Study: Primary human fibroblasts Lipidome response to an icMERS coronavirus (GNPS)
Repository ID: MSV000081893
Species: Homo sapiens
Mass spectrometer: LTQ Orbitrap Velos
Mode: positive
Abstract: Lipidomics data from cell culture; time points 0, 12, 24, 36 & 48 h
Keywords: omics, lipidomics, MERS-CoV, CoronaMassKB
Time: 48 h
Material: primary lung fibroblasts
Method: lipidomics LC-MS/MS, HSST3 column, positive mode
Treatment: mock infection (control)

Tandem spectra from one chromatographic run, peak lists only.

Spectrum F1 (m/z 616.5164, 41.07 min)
141.1278; 12
419.3404; 8
475.4774; 18
476.4495; 46
503.5238; 16
504.5306; 11
554.9681; 10
556.5292; 23
557.7357; 24
558.5710; 74
560.5330; 8
570.5224; 10
580.6490; 9
581.5746; 12
582.7413; 8
598.4267; 100
599.5608; 45
607.9012; 29

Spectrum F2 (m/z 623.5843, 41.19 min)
228.1970; 3
267.3328; 4
269.2740; 5
286.2884; 81
287.0599; 3
337.3248; 64
338.3015; 2
339.3559; 100
340.1653; 4
341.2195; 3
343.3759; 3
535.5059; 2
547.6527; 38
549.6198; 3
563.6202; 9
567.5574; 10
605.5867; 17
606.5964; 8

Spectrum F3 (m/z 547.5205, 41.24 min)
209.2201; 2
210.1736; 100
210.9884; 3
227.2046; 33
341.3627; 9
512.5628; 6
529.5825; 13
530.5825; 93
531.5166; 3

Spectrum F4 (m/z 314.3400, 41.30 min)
296.3339; 100
297.3094; 4

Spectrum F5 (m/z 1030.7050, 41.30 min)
101.0597; 12
111.0440; 34
129.0545; 31
147.0649; 6
179.1063; 6
197.1167; 15
215.1274; 88
233.1372; 2
283.1902; 7
327.2525; 100
343.1746; 4
411.2383; 5
429.2478; 45
539.2822; 3
541.3725; 31
557.2939; 6
643.3671; 5
755.4931; 6

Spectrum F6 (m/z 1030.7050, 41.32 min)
327.2926; 31
429.3466; 20
541.4700; 77
557.3853; 25
643.4850; 19
651.5344; 5
669.4675; 12
753.5273; 4
755.6132; 100
756.4392; 3
770.6130; 3
771.5526; 56
773.6102; 10
865.7546; 24
883.6112; 61
901.5699; 11
1012.4128; 3
1013.6996; 78

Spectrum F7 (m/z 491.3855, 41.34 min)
123.0871; 3
252.2326; 4
379.3837; 4
391.3853; 3
401.0782; 3
403.3909; 5
417.4748; 5
431.4691; 16
433.4853; 13
434.4778; 6
435.3458; 16
445.4906; 3
455.4735; 8
459.4626; 3
463.5297; 3
473.4942; 100
474.4411; 8
483.0870; 3

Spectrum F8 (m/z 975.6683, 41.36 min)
255.2965; 19
309.3768; 25
397.4421; 17
575.6826; 21
599.5728; 17
629.7534; 20
663.6061; 24
773.4971; 25
809.8669; 24
861.6260; 20
878.1029; 26
889.4525; 20
890.7032; 36
915.8778; 48
931.5710; 21
939.7777; 16
957.2551; 21
958.0415; 100

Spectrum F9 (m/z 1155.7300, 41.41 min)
460.8107; 29
515.5507; 20
573.8564; 31
737.6396; 34
762.7605; 19
797.6498; 35
817.4929; 19
823.6445; 28
864.8577; 32
913.9231; 19
1009.7136; 36
1023.7990; 27
1051.6150; 19
1054.9342; 46
1068.8025; 100
1099.8408; 20
1111.3944; 18
1146.8602; 42

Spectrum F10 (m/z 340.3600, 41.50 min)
83.0947; 5
178.1780; 6
181.1880; 7
228.2819; 6
283.2515; 9
305.3570; 13
322.3383; 100
323.3756; 67
325.1041; 10

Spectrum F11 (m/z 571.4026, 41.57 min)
371.3006; 16
440.4880; 7
483.2745; 15
486.2913; 7
497.3841; 7
510.7994; 7
511.5024; 12
513.4780; 15
514.6922; 10
515.4624; 19
529.4359; 6
535.5303; 8
536.4168; 9
539.6389; 7
552.6045; 23
553.5121; 100
554.4906; 40
562.9838; 18

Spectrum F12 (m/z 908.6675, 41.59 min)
227.1971; 82
255.2308; 100
256.1661; 4
487.4908; 4
515.4366; 4
531.4237; 2
648.6467; 4
890.3380; 3
891.6555; 37

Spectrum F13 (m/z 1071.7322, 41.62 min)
741.4653; 60
755.7900; 43
856.7949; 37
883.6521; 44
917.6166; 48
922.2123; 67
928.5293; 38
943.8195; 47
957.6313; 35
986.7610; 61
1011.7637; 52
1015.3041; 56
1016.5029; 40
1027.7325; 37
1035.7092; 53
1039.7728; 35
1053.6842; 100
1054.7408; 80

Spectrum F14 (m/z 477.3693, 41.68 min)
209.2371; 4
335.3073; 4
337.2708; 5
393.4288; 3
401.4576; 3
403.4454; 6
415.4986; 3
417.4778; 7
418.6790; 3
420.9098; 5
427.7395; 3
431.4662; 4
433.4345; 4
442.4341; 4
445.4254; 8
459.5057; 100
460.4346; 27
461.4109; 3

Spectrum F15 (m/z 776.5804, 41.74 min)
184.0399; 100
512.4128; 3
591.6310; 29
652.7660; 3
689.6349; 4
717.2014; 3
758.6190; 46
759.6653; 8

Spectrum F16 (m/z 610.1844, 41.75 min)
149.0447; 50
167.0552; 14
221.0839; 51
225.0427; 9
239.0945; 34
255.2321; 2
266.9986; 12
268.9778; 3
281.0507; 27
285.0093; 98
299.0614; 49
326.9646; 3
339.0385; 3
344.9760; 16
355.0695; 100
400.9844; 24
415.0355; 10
418.9949; 18

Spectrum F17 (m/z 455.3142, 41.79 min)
155.1677; 8
174.9618; 32
217.1692; 9
239.2458; 9
245.2205; 10
270.3135; 7
315.2689; 52
329.3038; 11
343.3069; 8
367.3424; 12
383.4238; 7
385.4017; 7
395.3809; 20
398.4398; 7
399.3574; 23
413.4519; 55
437.4987; 100
438.5009; 23

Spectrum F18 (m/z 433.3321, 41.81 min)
85.1133; 21
99.0865; 15
127.0647; 60
141.0717; 67
149.0527; 7
275.0629; 84
279.2719; 4
289.1148; 100
293.1621; 34
307.2405; 36
319.0099; 6
320.9929; 33
322.9620; 24
335.3646; 7
363.4279; 6
375.3904; 6
415.4151; 31
416.2804; 8

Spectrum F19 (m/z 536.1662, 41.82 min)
104.1071; 10
147.0657; 3
149.0449; 48
167.0554; 15
184.0731; 5
221.0841; 10
223.0635; 10
225.0428; 4
239.0947; 7
281.0511; 57
299.0618; 100
326.9651; 5
341.0175; 8
344.9762; 21
355.0708; 2
359.0285; 15
415.0364; 46
503.1065; 3

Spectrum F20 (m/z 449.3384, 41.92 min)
109.1192; 3
123.0973; 6
263.2614; 3
307.3633; 3
309.3654; 3
319.3113; 4
349.3795; 3
361.2342; 3
375.4361; 5
389.4647; 5
391.3653; 16
393.4214; 13
403.4953; 4
405.3882; 3
413.4562; 7
431.4889; 100
432.4030; 8
433.1608; 3

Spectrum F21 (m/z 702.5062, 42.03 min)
184.0471; 100
185.0132; 3
429.3030; 34
483.4075; 9
497.4469; 17
503.4528; 4
622.3550; 6
643.6659; 2
644.5665; 3
653.6129; 5
683.7118; 2
684.7004; 10
685.5956; 9

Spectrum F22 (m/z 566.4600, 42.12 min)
104.1070; 100
124.9998; 2
184.0731; 11
566.4533; 90

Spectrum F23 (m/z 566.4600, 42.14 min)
184.0877; 11
193.9972; 8
267.2495; 9
489.6749; 8
505.4915; 48
506.4853; 28
507.3911; 19
508.5291; 34
509.3771; 11
510.4471; 31
520.6408; 17
523.3691; 12
530.4542; 14
531.5444; 20
534.5994; 10
547.8413; 32
548.6478; 100
549.6570; 67

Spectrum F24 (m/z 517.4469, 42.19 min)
363.4099; 16
405.3279; 100
406.2521; 2
445.4030; 4
457.3144; 2
459.4655; 3
461.3137; 3
499.4573; 16
500.4269; 4
502.4724; 11

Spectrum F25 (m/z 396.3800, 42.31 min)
111.0875; 6
129.0319; 10
268.2999; 47
294.3391; 2
322.3544; 3
326.3637; 5
336.4163; 3
338.3941; 19
340.3607; 3
364.4245; 3
378.4016; 100
379.3581; 19

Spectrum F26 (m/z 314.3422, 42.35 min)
201.1469; 40
252.2402; 14
254.1838; 100
257.2763; 66
272.3348; 22
283.2661; 47
286.3070; 57

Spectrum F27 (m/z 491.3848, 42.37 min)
123.1283; 4
151.1716; 3
351.3461; 3
403.3100; 4
415.4236; 4
431.4368; 15
433.3527; 17
434.4213; 11
435.4220; 8
445.5275; 5
447.5157; 6
455.4886; 8
456.3307; 3
463.5370; 5
472.5255; 4
473.4752; 100
474.4450; 11
482.7805; 6

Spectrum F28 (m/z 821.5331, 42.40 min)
95.0860; 5
120.9662; 6
184.0732; 32
185.0757; 5
227.2001; 6
269.2255; 5
283.2436; 4
293.2270; 8
297.1647; 4
309.2736; 4
311.2366; 23
339.2891; 100
385.2736; 34
483.2479; 9
649.5113; 8
730.7830; 3
734.4901; 4
821.5279; 8

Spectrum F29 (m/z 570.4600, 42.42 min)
102.0913; 5
123.1168; 51
124.1201; 23
125.1234; 2
311.2943; 9
312.2976; 14
313.3008; 5
328.3208; 3
329.3240; 5
368.3521; 44
369.3554; 100
370.3584; 58
395.3709; 6
396.3748; 3
570.4625; 24

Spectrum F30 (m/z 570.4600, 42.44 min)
311.3616; 2
312.3835; 4
329.3884; 4
368.4566; 42
369.4208; 100
370.4131; 29
395.4686; 2
451.5155; 4
